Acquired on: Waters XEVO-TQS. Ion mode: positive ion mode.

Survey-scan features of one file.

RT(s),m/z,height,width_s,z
166,134.109,2.5e6,13,-
166,267.823,2.5e6,19,-
166,134.237,2.3e6,16,-
166,134.045,2.2e6,16,-
166,267.759,2.2e6,47,-
166,134.173,2.1e6,25,-
166,140.702,2.0e6,54,-
166,140.766,2.0e6,60,-
166,269.615,1.9e6,22,-
166,144.159,1.9e6,22,-
166,143.647,1.5e6,22,-
169,160.161,4.0e6,25,-
169,118.939,3.8e6,47,-
169,159.649,3.3e6,35,-
169,297.587,3.3e6,25,-
169,154.592,3.2e6,13,-
169,164.193,3.1e6,51,-
169,269.807,2.9e6,19,-
169,268.015,2.7e6,47,-
169,154.848,2.6e6,60,-
169,143.839,2.5e6,25,-
169,143.967,2.4e6,47,-
169,118.619,2.4e6,63,-
169,176.803,2.3e6,32,-
169,165.281,2.2e6,54,-
169,146.719,2.2e6,35,-
169,270.063,2.2e6,28,-
169,269.935,2.1e6,57,-
169,210.919,1.5e6,35,-
172,119.003,4.4e6,38,-
172,297.971,3.4e6,38,-
172,201.318,3.2e6,22,-
172,144.607,3.2e6,63,-
172,118.683,3.1e6,57,-
172,297.843,2.9e6,66,-
172,267.887,2.9e6,54,-
172,140.958,2.6e6,41,-
172,141.150,2.6e6,32,-
172,298.163,2.3e6,25,-
172,183.524,2.1e6,22,-
172,123.612,2.1e6,51,-
172,155.104,2.1e6,57,-
172,141.086,2.1e6,22,-
172,160.289,2.0e6,19,-
172,269.423,1.9e6,38,-
172,144.479,1.9e6,92,-
172,182.756,1.8e6,38,-
172,202.918,1.7e6,22,-
172,217.128,1.7e6,32,-
175,339.000,4.3e6,16,-
175,200.358,4.0e6,28,-
175,344.761,4.0e6,19,-
175,263.278,3.9e6,16,-
175,345.017,3.8e6,16,-
175,344.825,3.7e6,19,-
175,199.398,3.5e6,28,-
175,124.252,3.5e6,35,-
175,269.743,3.4e6,35,-
175,202.022,3.3e6,47,-
175,297.907,3.3e6,25,-
175,202.278,3.2e6,25,-
175,159.137,3.1e6,32,-
175,183.716,3.1e6,35,-
175,174.499,2.9e6,32,-
175,298.035,2.7e6,41,-
175,297.715,2.7e6,54,-
175,141.598,2.7e6,41,-
175,202.214,2.7e6,28,-
175,180.387,2.6e6,44,-
175,159.009,2.6e6,35,-
175,218.920,2.4e6,16,-
175,155.040,2.3e6,47,-
175,280.624,2.0e6,19,-
175,268.079,2.0e6,47,-
175,179.875,1.9e6,41,-
175,252.589,1.9e6,70,-
175,203.046,1.9e6,13,-
175,182.948,1.8e6,47,-
175,183.012,1.6e6,38,-
175,268.143,1.6e6,19,-
175,202.726,1.6e6,19,-
179,164.897,4.4e6,41,-
179,160.033,4.4e6,25,-
179,174.883,4.3e6,25,-
179,184.036,4.1e6,22,-
179,183.972,4.1e6,35,-
179,184.100,4.0e6,28,-
179,175.075,4.0e6,32,-
179,175.011,4.0e6,28,-
179,201.830,3.9e6,28,-
179,338.552,3.8e6,16,-
179,159.713,3.8e6,25,-
179,262.382,3.8e6,19,-
179,263.214,3.6e6,22,-
179,183.908,3.6e6,22,-
179,344.697,3.6e6,16,-
179,159.969,3.6e6,32,-
179,338.936,3.5e6,35,-
179,184.932,3.5e6,25,-
179,202.150,3.4e6,32,-
179,183.844,3.2e6,32,-
179,174.563,3.1e6,28,-
179,345.081,3.1e6,16,-
179,338.808,3.0e6,19,-
179,174.627,3.0e6,25,-
179,338.616,2.9e6,22,-
179,159.585,2.8e6,41,-
179,339.064,2.6e6,28,-
179,280.816,2.6e6,13,-
179,154.912,2.5e6,66,-
179,158.881,2.5e6,22,-
179,140.382,2.5e6,25,-
179,160.225,2.4e6,22,-
179,158.753,2.4e6,22,-
179,201.702,2.3e6,32,-
179,185.124,2.2e6,25,-
179,338.488,2.1e6,25,-
179,202.982,2.1e6,41,-
179,175.267,2.0e6,16,-
179,176.931,2.0e6,54,-
179,280.560,1.9e6,22,-
179,184.868,1.8e6,32,-
179,160.865,1.7e6,19,-
179,252.909,1.6e6,104,-
182,201.894,4.4e6,32,-
182,344.889,4.4e6,19,-
182,165.089,4.1e6,38,-
182,128.605,4.1e6,22,-
182,201.958,3.8e6,25,-
182,183.652,3.8e6,32,-
182,338.872,3.7e6,32,-
182,164.577,3.7e6,38,-
182,344.953,3.7e6,19,-
182,202.086,3.6e6,32,-
182,200.422,3.6e6,28,-
182,201.766,3.3e6,28,-
182,338.744,3.2e6,32,-
182,175.203,3.2e6,35,-
182,184.228,3.1e6,25,-
182,184.164,3.1e6,25,-
182,123.676,3.0e6,32,-
182,158.945,3.0e6,19,-
182,124.124,2.9e6,76,-
182,194.021,2.8e6,19,-
182,175.139,2.8e6,25,-
182,158.625,2.7e6,38,-
182,246.892,2.7e6,28,-
182,123.804,2.7e6,54,-
182,344.569,2.7e6,19,-
182,345.145,2.6e6,22,-
182,344.633,2.5e6,16,-
182,158.689,2.4e6,28,-
182,202.342,2.4e6,28,-
182,246.764,2.4e6,16,-
182,280.752,2.3e6,22,-
182,359.675,1.9e6,57,-
182,304.819,1.8e6,32,-
182,183.076,1.8e6,44,-
182,160.801,1.8e6,32,-
185,128.541,3.5e6,25,-
185,129.181,3.2e6,16,-
185,128.477,2.9e6,25,-
185,164.513,2.4e6,22,-
185,252.845,2.2e6,73,-
185,129.245,1.8e6,25,-
185,250.668,1.5e6,35,-
188,361.403,2.3e6,16,-
188,252.973,2.0e6,32,-
188,267.951,1.9e6,47,-
188,305.011,1.7e6,51,-
188,252.717,1.5e6,16,-
191,179.939,1.4e6,22,-
194,421.955,2.2e6,44,-
194,395.199,2.1e6,76,-
194,267.823,2.1e6,44,-
194,250.796,1.8e6,35,-
194,269.679,1.7e6,51,-
194,367.100,1.7e6,66,-
194,250.988,1.6e6,63,-
194,366.972,1.6e6,47,-
194,304.883,1.2e6,51,-
198,269.807,2.4e6,47,-
198,252.525,1.6e6,35,-
201,252.653,1.6e6,35,-
201,305.076,1.2e6,47,-
204,333.623,1.8e6,35,-
204,422.211,1.7e6,111,-
204,268.143,1.7e6,35,-
204,118.875,1.6e6,47,-
204,359.099,1.2e6,60,-
207,394.815,3.2e6,13,-
207,422.147,2.2e6,89,-
207,270.127,2.0e6,44,-
207,421.635,2.0e6,35,-
207,250.476,1.6e6,28,-
210,252.781,2.4e6,32,-
210,267.695,2.2e6,41,-
210,267.631,2.2e6,76,-
210,394.943,2.2e6,133,-
210,269.487,1.8e6,44,-
210,421.699,1.7e6,92,-
210,269.551,1.5e6,44,-
210,267.567,1.5e6,47,-
210,366.651,1.5e6,95,-
210,166.754,1.4e6,25,-
210,279.984,1.4e6,19,-
210,250.540,1.3e6,28,-
210,138.718,9.1e5,32,-
213,162.273,1.7e6,51,-
213,421.571,1.7e6,70,-
213,336.888,1.4e6,32,-
216,367.164,1.7e6,44,-
216,358.778,1.7e6,70,-
216,361.211,1.6e6,63,-
216,267.503,1.6e6,76,-
216,466.120,9.9e5,19,-
220,395.135,3.2e6,19,-
220,421.763,3.0e6,41,-
220,422.019,2.4e6,101,-
220,250.412,1.8e6,28,-
220,269.039,1.6e6,16,-
220,395.647,1.2e6,41,-
220,252.461,1.0e6,19,-
220,147.103,1.0e6,35,-
223,394.879,2.9e6,35,-
223,394.751,2.7e6,66,-
223,304.563,2.0e6,47,-
223,396.159,8.4e5,25,-
223,150.111,8.2e5,28,-
223,304.627,7.7e5,25,-
226,394.623,3.3e6,28,-
226,250.860,2.8e6,44,-
226,394.687,2.3e6,89,-
226,269.615,1.9e6,47,-
226,250.604,1.8e6,95,-
226,394.559,1.6e6,92,-
226,395.967,1.5e6,47,-
226,421.507,1.3e6,47,-
226,337.144,1.1e6,25,-
229,367.036,2.0e6,51,-
229,145.183,9.9e5,19,-
232,150.047,2.1e6,47,-
232,367.356,1.0e6,54,-
235,366.844,2.6e6,32,-
235,271.855,7.0e5,28,-
242,366.587,2.0e6,60,-
242,358.714,1.3e6,89,-
242,366.523,1.3e6,66,-
242,358.650,1.0e6,16,-
242,361.467,8.4e5,35,-
242,118.811,7.4e5,22,-
245,421.891,2.2e6,51,-
245,123.612,8.8e5,54,-
248,367.228,2.3e6,22,-
248,337.080,1.4e6,60,-
248,250.924,1.3e6,51,-
248,428.868,1.1e6,22,-
248,395.391,1.1e6,41,-
248,358.522,1.1e6,66,-
248,428.547,9.4e5,25,-
251,422.339,1.8e6,70,-
251,158.048,1.2e6,38,-
251,164.129,1.2e6,38,-
251,303.667,8.9e5,22,-
251,337.016,8.8e5,25,-
251,179.619,7.4e5,38,-
254,395.263,2.3e6,66,-
254,199.014,9.7e5,32,-
254,313.845,7.5e5,25,-
254,271.535,6.6e5,28,-
258,358.458,1.6e6,22,-
258,268.143,1.5e6,47,-
258,180.003,1.3e6,25,-
258,252.397,1.3e6,57,-
258,367.164,1.3e6,51,-
258,164.193,1.1e6,35,-
258,178.467,1.1e6,54,-
258,395.775,7.7e5,28,-
261,395.007,2.9e6,28,-
261,178.659,2.4e6,28,-
261,466.056,1.4e6,22,-
261,250.540,1.3e6,54,-
261,270.127,1.2e6,16,-
261,269.423,1.1e6,44,-
261,492.684,1.1e6,32,-
261,492.876,1.1e6,32,-
261,492.748,1.0e6,44,-
261,394.495,8.4e5,35,-
261,326.774,7.4e5,19,-
261,252.525,7.0e5,25,-
261,422.723,6.2e5,35,-
264,395.455,1.3e6,79,-
264,324.150,7.3e5,19,-
264,164.257,7.1e5,25,-
264,149.855,5.9e5,19,-
267,144.863,1.8e6,25,-
267,267.439,1.4e6,54,-
267,395.583,1.1e6,54,-
267,119.195,1.1e6,104,-
267,313.717,6.7e5,22,-
270,119.067,2.0e6,57,-
273,252.717,1.5e6,51,-
273,251.053,1.1e6,63,-
273,465.864,1.0e6,41,-
277,252.653,1.9e6,25,-
277,395.327,1.7e6,44,-
277,250.988,1.3e6,38,-
277,164.961,1.1e6,28,-
277,428.996,6.4e5,25,-
280,422.403,1.5e6,104,-
280,149.919,1.4e6,70,-
280,179.683,1.4e6,9,-
280,269.551,1.3e6,44,-
280,465.992,9.2e5,57,-
280,270.191,9.2e5,28,-
280,359.034,9.0e5,57,-
280,492.940,8.5e5,25,-
280,303.731,8.4e5,25,-
280,395.839,6.7e5,35,-
283,118.811,1.2e6,47,-
283,252.525,1.0e6,22,-
286,250.476,1.2e6,44,-
286,465.800,8.5e5,35,-
289,360.827,1.4e6,19,-
289,278.512,1.1e6,79,-
289,164.577,8.5e5,47,-
292,279.344,5.5e5,38,-
296,270.127,1.1e6,16,-
296,336.888,6.2e5,35,-
296,251.181,6.2e5,22,-
299,198.950,1.1e6,19,-
299,394.495,9.6e5,32,-
299,251.117,8.9e5,32,-
299,514.639,5.5e5,22,-
302,358.650,1.8e6,38,-
302,429.124,1.0e6,22,-
302,163.553,7.2e5,25,-
305,466.248,8.1e5,57,-
305,422.531,7.8e5,19,-
305,395.391,7.7e5,19,-
305,359.227,7.3e5,38,-
308,253.037,1.4e6,92,-
308,269.935,1.2e6,38,-
308,182.564,6.9e5,51,-
311,422.467,1.1e6,32,-
311,144.543,9.5e5,44,-
315,144.607,1.2e6,28,-
315,422.339,1.0e6,60,-
318,183.076,1.6e6,22,-
318,124.764,9.6e5,35,-
318,252.717,9.6e5,25,-
318,166.818,8.1e5,25,-
321,164.705,2.4e6,44,-
321,164.961,2.3e6,28,-
321,165.217,2.1e6,47,-
321,465.800,1.2e6,32,-
321,124.316,7.9e5,22,-
324,165.089,3.0e6,44,-
324,165.025,2.8e6,47,-
324,164.769,2.2e6,54,-
324,123.868,2.0e6,60,-
324,123.932,1.8e6,28,-
324,123.676,1.7e6,57,-
324,182.692,9.3e5,13,-
327,164.897,2.7e6,70,-
327,165.281,1.4e6,19,-
327,149.855,9.2e5,44,-
330,164.641,1.7e6,73,-
330,118.875,1.2e6,57,-
334,267.567,1.2e6,28,-
334,395.455,1.1e6,16,-
337,124.124,1.9e6,44,-
337,123.612,1.3e6,28,-
337,182.756,9.9e5,28,-
340,179.043,2.8e6,47,-
340,167.074,1.8e6,19,-
340,166.754,1.0e6,25,-
340,145.119,9.7e5,19,-
340,119.067,8.2e5,19,-
343,162.017,3.6e6,32,-
343,164.833,3.3e6,16,-
343,161.825,3.1e6,28,-
343,162.209,2.5e6,19,-
343,164.577,2.5e6,13,-
343,165.153,2.4e6,22,-
343,162.081,2.0e6,60,-
343,178.531,1.7e6,44,-
343,166.882,1.4e6,16,-
343,124.188,1.3e6,41,-
343,179.299,1.2e6,92,-
346,200.230,4.4e6,32,-
346,172.002,3.6e6,16,-
346,161.697,2.7e6,25,-
346,200.294,2.7e6,38,-
346,97.497,2.4e6,35,-
346,162.145,2.3e6,35,-
346,140.702,2.3e6,25,-
346,143.647,2.1e6,19,-
346,123.804,1.7e6,32,-
346,250.412,1.6e6,28,-
